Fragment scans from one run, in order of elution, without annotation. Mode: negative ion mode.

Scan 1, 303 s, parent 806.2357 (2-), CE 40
• 113.0231 20
• 117.0179 18
• 132.5778 8
• 143.0341 8
• 161.0446 22
• 179.0552 9
• 221.0657 31
• 236.1932 10
• 303.4333 19
• 303.4678 11
• 356.5361 9
• 383.1205 42
• 544.1683 16
• 545.1727 26
• 565.1705 40
• 596.1892 22
• 616.1902 10
• 646.1964 100
• 646.7002 21
• 695.7813 11
• 696.2062 24
• 707.2300 22
• 747.2238 25
• 756.2277 99
• 756.7282 34
• 806.2337 67
• 869.2847 15
• 990.2335 11

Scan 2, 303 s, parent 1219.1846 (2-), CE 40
• 186.0761 5
• 198.0395 9
• 214.0713 53
• 215.0748 5
• 216.0499 16
• 218.2574 34
• 218.2827 8
• 219.9590 4
• 258.0638 6
• 280.0430 11
• 300.0722 8
• 303.4469 6
• 311.0913 5
• 414.6713 4
• 688.2233 5
• 809.1414 4
• 912.7534 4
• 1152.0828 12
• 1179.7610 8
• 1180.0933 6
• 1185.7827 6
• 1186.0947 21
• 1186.3883 7
• 1204.4512 6
• 1213.4412 100
• 1213.9381 83
• 1214.4294 61
• 1214.9404 20
• 1215.4387 10
• 1224.4296 77
• 1224.9319 88
• 1225.4200 57
• 1225.9203 23

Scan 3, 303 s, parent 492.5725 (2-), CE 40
• 78.9579 100
• 88.0390 28
• 105.0427 21
• 111.0188 80
• 152.0095 26
• 153.1959 24
• 204.0526 48
• 210.9989 27
• 267.2326 41
• 280.7273 25
• 303.4309 37
• 336.0967 28
• 351.6434 25
• 400.9342 23
• 446.0953 49
• 492.5781 76

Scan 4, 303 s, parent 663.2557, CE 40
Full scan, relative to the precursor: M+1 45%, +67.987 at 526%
• 78.9579 100
• 128.0342 94
• 148.9565 24
• 174.9395 23
• 356.9007 27
• 663.2498 40

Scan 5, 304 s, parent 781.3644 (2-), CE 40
• 128.0332 79
• 128.6395 51
• 134.0457 53
• 163.3520 48
• 209.0937 54
• 400.7249 60
• 608.4644 59
• 694.7559 88
• 771.8867 90
• 772.3693 100
• 1202.3260 58

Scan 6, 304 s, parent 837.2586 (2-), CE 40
• 128.9406 8
• 156.6848 8
• 173.4124 9
• 218.0460 100
• 222.3031 9
• 224.1100 10
• 289.6148 9
• 303.4359 11
• 325.7617 10
• 421.0993 9
• 446.5505 11
• 488.5696 10
• 646.1994 26
• 658.9175 10
• 677.2191 11
• 727.2259 34
• 727.7221 12
• 997.6124 9
• 1200.7384 12

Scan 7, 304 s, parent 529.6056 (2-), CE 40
• 78.9577 79
• 96.9683 24
• 100.0027 100
• 100.0389 8
• 111.0187 47
• 133.0383 4
• 134.0460 28
• 138.9792 2
• 144.0289 85
• 148.0617 50
• 158.9242 3
• 192.9897 6
• 211.0005 31
• 293.1004 6
• 303.4254 3
• 303.4588 5
• 323.0273 2
• 324.0500 6
• 328.0449 6
• 342.0630 6
• 346.0547 15
• 360.0719 3
• 419.0475 3
• 450.0819 3
• 463.0713 5
• 604.6290 2
• 609.1594 8
• 671.1173 4
• 698.0709 3
• 698.2028 3
• 766.1198 3
• 803.1678 4
• 915.1852 50
• 916.1901 7

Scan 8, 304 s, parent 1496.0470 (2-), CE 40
• 214.0713 24
• 215.0745 2
• 216.0505 9
• 234.0611 2
• 256.0828 1
• 258.0618 2
• 276.0728 1
• 300.0719 5
• 318.0822 3
• 336.0933 2
• 373.9918 1
• 374.1170 1
• 374.2416 1
• 606.2151 1
• 805.2616 1
• 1171.4285 2
• 1192.4368 2
• 1192.9323 3
• 1193.4252 1
• 1213.4406 3
• 1213.9301 1
• 1214.4370 1
• 1291.9568 1
• 1387.5222 1
• 1387.9764 1
• 1396.5288 2
• 1397.0247 3
• 1397.5242 1
• 1402.5117 1
• 1403.0103 1
• 1487.0472 9
• 1487.5472 11
• 1488.0438 6
• 1488.5364 2
• 1496.0527 100
• 1778.6500 1

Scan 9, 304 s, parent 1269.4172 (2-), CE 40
• 177.0164 10
• 186.0762 32
• 214.0714 22
• 216.0510 9
• 221.0066 11
• 258.0623 11
• 280.0430 100
• 303.4606 8
• 418.0370 10
• 543.0823 23
• 561.0958 15
• 670.2075 8
• 688.2227 8
• 824.1423 10
• 887.2686 30
• 889.2603 8
• 898.2634 9
• 909.2523 14
• 1072.3346 76
• 1072.8340 68
• 1073.3359 29
• 1073.8468 8
• 1213.4399 39
• 1213.9357 39
• 1214.4335 19
• 1235.4249 37
• 1235.9199 27
• 1236.4280 15
• 1246.4191 8
• 1246.9185 12
• 1251.3833 24
• 1251.8810 25
• 1516.4673 10
• 1958.5800 7
• 2306.7488 11
• 2307.7539 14

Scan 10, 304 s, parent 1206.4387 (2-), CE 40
• 171.8060 27
• 214.0715 100
• 303.4392 52
• 629.6952 32
• 694.4752 53
• 892.4071 36
• 1045.3800 34
• 1196.9186 43
• 1520.3184 33
• 2301.6528 54
• 2330.7246 42
• 2402.9575 42

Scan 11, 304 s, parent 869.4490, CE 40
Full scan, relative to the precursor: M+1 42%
• 68.9743 35
• 71.8881 35
• 127.0504 60
• 354.3222 44
• 354.6772 43
• 696.1079 100
• 825.4299 50

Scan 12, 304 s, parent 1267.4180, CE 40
• 100.0388 56
• 109.0282 51
• 112.0395 47
• 115.0021 63
• 127.0388 100
• 154.0503 47
• 158.2018 39
• 296.0086 94
• 1069.8346 64
• 1070.3278 54

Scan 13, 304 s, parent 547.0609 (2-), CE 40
• 78.9578 100
• 127.0508 13
• 137.4807 12
• 190.3519 11
• 224.5708 14
• 302.4155 11
• 303.4561 20
• 359.1739 13
• 547.0646 49
• 695.3224 15

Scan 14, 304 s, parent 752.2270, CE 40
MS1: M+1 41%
• 78.9582 36
• 128.0337 69
• 168.0266 100
• 194.8529 38
• 223.7410 82
• 752.2318 65

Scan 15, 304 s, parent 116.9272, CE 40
• 73.0283 2
• 99.9245 17
• 100.9246 1
• 116.9276 100

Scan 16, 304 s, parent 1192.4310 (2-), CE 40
• 172.0604 1
• 186.0758 2
• 198.0397 3
• 214.0712 18
• 215.0747 1
• 216.0503 6
• 217.9888 5
• 234.0619 1
• 256.0829 1
• 258.0612 2
• 276.0719 1
• 298.0972 1
• 298.1296 1
• 298.2205 1
• 300.0728 3
• 303.4497 1
• 318.0847 1
• 606.2220 1
• 999.3720 1
• 999.8704 1
• 1092.9070 1
• 1093.4114 2
• 1093.9042 1
• 1098.9004 2
• 1099.4025 1
• 1155.4288 1
• 1183.4261 3
• 1183.9429 2
• 1184.4385 1
• 1192.4376 100
• 1213.4451 1

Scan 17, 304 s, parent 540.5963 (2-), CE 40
• 78.9578 82
• 79.6376 13
• 100.0028 92
• 111.0184 24
• 128.0345 17
• 133.6348 14
• 134.0463 15
• 144.0285 77
• 147.7635 13
• 148.0612 100
• 207.1110 17
• 303.4427 37
• 452.5627 15
• 540.5948 20
• 695.8736 25
• 779.1246 17
• 937.1695 42

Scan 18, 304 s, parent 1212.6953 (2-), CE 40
• 186.0760 8
• 198.0398 16
• 214.0713 100
• 216.0504 27
• 258.0614 9
• 300.0716 19
• 303.3467 10
• 318.0820 7
• 1020.3690 6
• 1113.9148 17
• 1119.8964 9
• 1176.4395 7
• 1204.4362 18
• 1204.9181 5
• 1214.4597 5

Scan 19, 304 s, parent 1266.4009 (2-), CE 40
• 198.0389 5
• 216.0507 8
• 218.3965 52
• 244.0385 5
• 280.0449 17
• 296.0095 15
• 300.0725 6
• 303.4422 6
• 313.7872 6
• 517.0309 5
• 571.3228 5
• 577.0623 11
• 1044.4292 6
• 1069.3267 100
• 1069.8256 53
• 1070.3259 8
• 1072.8450 9
• 1099.8818 6
• 1213.4296 7
• 1235.4326 11
• 1236.9391 7
• 1242.9120 9
• 1243.3976 33
• 1243.8926 25
• 1244.4165 11
• 1757.1395 6

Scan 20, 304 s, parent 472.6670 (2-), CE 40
• 78.9578 100
• 86.1901 43
• 91.1192 36
• 111.0184 50
• 117.4336 39
• 124.9200 43
• 130.9169 40
• 211.5921 38
• 303.4571 77
• 352.1172 36
• 401.1570 41
• 463.6614 47
• 516.5888 42
• 568.1398 43
• 696.0143 78
• 931.3848 43

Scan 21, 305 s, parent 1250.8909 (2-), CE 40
• 171.9695 6
• 186.0771 6
• 197.9849 5
• 213.4223 4
• 213.9800 11
• 214.0714 12
• 224.8131 5
• 225.9810 10
• 267.9915 6
• 269.9716 5
• 280.0438 9
• 303.4417 4
• 311.9806 6
• 424.3826 4
• 461.0868 9
• 503.1007 5
• 553.4171 4
• 631.8259 5
• 660.1328 6
• 720.1603 14
• 721.1714 7
• 919.2104 5
• 1077.3108 14
• 1077.8248 14
• 1078.3174 8
• 1107.3403 7
• 1157.8418 26
• 1158.3546 13
• 1213.4164 8
• 1213.9453 5
• 1214.4082 5
• 1229.4022 6
• 1233.4082 6
• 1235.4403 10
• 1252.3955 100
• 1252.9006 15

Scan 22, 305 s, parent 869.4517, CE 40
• 107.0167 65
• 127.0503 100
• 128.0347 78
• 130.1033 64
• 282.2963 78

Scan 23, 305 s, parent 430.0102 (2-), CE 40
• 66.8450 4
• 75.3657 4
• 78.9578 100
• 92.1427 4
• 102.0040 4
• 127.8367 4
• 134.0460 11
• 204.0518 18
• 219.5096 25
• 219.5354 7
• 236.0784 9
• 382.5509 8

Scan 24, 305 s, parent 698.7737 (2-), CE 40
• 100.0391 7
• 101.0226 1
• 101.1038 1
• 106.4026 1
• 112.0388 2
• 126.0548 1
• 126.0955 1
• 127.0495 2
• 128.0338 4
• 129.0655 1
• 138.0547 2
• 142.0491 2
• 148.2859 1
• 154.0493 2
• 156.1128 1
• 174.6894 1
• 184.0598 2
• 202.0711 2
• 218.9743 7
• 228.1356 1
• 238.1178 2
• 260.1246 1
• 274.0919 2
• 282.1078 2
• 371.1557 2
• 459.2903 1
• 477.1706 2
• 654.2425 1
• 660.2780 1
• 689.7677 4
• 690.2649 2
• 698.7736 100

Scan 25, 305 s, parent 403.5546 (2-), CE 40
• 59.3817 2
• 70.8398 2
• 78.9578 100
• 96.9681 8
• 112.2268 2
• 134.0461 37
• 152.9951 2
• 158.9245 10
• 195.5530 2
• 208.0371 2
• 211.0010 4
• 233.9802 2
• 267.2317 14
• 272.9569 4
• 303.4399 5
• 328.3521 2
• 336.0277 5
• 339.0792 5
• 346.0536 4
• 357.0867 3
• 381.0887 3
• 382.5486 3
• 382.6953 2
• 399.1046 2
• 403.5549 14
• 694.0405 3
• 694.1643 4
• 728.1597 7

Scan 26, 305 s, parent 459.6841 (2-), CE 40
• 78.9577 14
• 80.2106 4
• 88.0395 6
• 100.0394 14
• 105.1120 4
• 115.0567 5
• 138.3010 4
• 147.2171 4
• 186.2815 4
• 260.2316 5
• 303.4447 9
• 329.3915 5
• 371.1591 5
• 459.6833 100
• 619.8693 5
• 693.9994 5

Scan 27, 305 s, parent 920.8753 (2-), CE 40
• 127.0498 18
• 127.0862 10
• 128.0340 76
• 129.0654 16
• 142.0498 14
• 143.0813 15
• 154.0974 15
• 156.1130 14
• 166.0498 11
• 171.0763 21
• 184.0606 13
• 189.0870 15
• 199.1076 10
• 202.0713 38
• 216.1345 22
• 228.1345 13
• 230.0847 12
• 238.1190 39
• 260.1245 30
• 282.1090 50
• 300.1194 18
• 304.1021 10
• 327.1667 13
• 371.1564 64
• 372.1425 9
• 389.1674 25
• 405.1506 18
• 457.1939 9
• 548.2087 51
• 660.2731 91
• 661.2748 19
• 831.3338 14
• 858.3713 11
• 902.3635 31
• 903.3575 9
• 920.8797 100

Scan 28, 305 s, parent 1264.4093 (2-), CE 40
• 186.0775 3
• 198.0410 3
• 208.9767 4
• 214.0715 14
• 216.0498 3
• 280.0435 5
• 303.4412 7
• 425.0576 3
• 473.0760 2
• 613.8811 2
• 673.1376 2
• 696.1199 2
• 1072.3328 6
• 1072.8363 2
• 1089.8275 3
• 1213.9368 3
• 1214.4417 3
• 1214.9238 12
• 1232.9418 4
• 1235.9170 3
• 1240.9023 7
• 1241.4027 6
• 1241.8981 4
• 1246.4093 3
• 1264.4072 100

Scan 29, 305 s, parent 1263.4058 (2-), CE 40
• 208.9767 3
• 214.0707 13
• 216.0501 6
• 222.8253 6
• 236.9724 2
• 322.1054 2
• 392.0678 2
• 394.7831 3
• 935.2281 3
• 992.2665 3
• 1070.8239 4
• 1072.3215 3
• 1088.8014 3
• 1089.3259 3
• 1147.9458 2
• 1213.9446 25
• 1214.4348 13
• 1214.9308 5
• 1240.3915 7
• 1240.9011 3
• 1245.3727 6
• 1254.4075 4
• 1263.4011 100
• 1529.0256 3
• 1992.7449 3
• 2301.8728 3
• 2327.4580 3

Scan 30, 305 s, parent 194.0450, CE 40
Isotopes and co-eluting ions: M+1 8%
• 60.9919 7
• 92.9276 4
• 93.0331 3
• 130.9912 100
• 131.0362 6
• 132.0442 4
• 166.9951 3
• 194.0452 37

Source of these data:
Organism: Edwardsiella tarda
MS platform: Agilent 6470A
Medium: M9 minimal medium
Time: 5 h
Strain: ATCC 15947
Treatment: exogenous L-arginine
Material: Bacterial cells
Run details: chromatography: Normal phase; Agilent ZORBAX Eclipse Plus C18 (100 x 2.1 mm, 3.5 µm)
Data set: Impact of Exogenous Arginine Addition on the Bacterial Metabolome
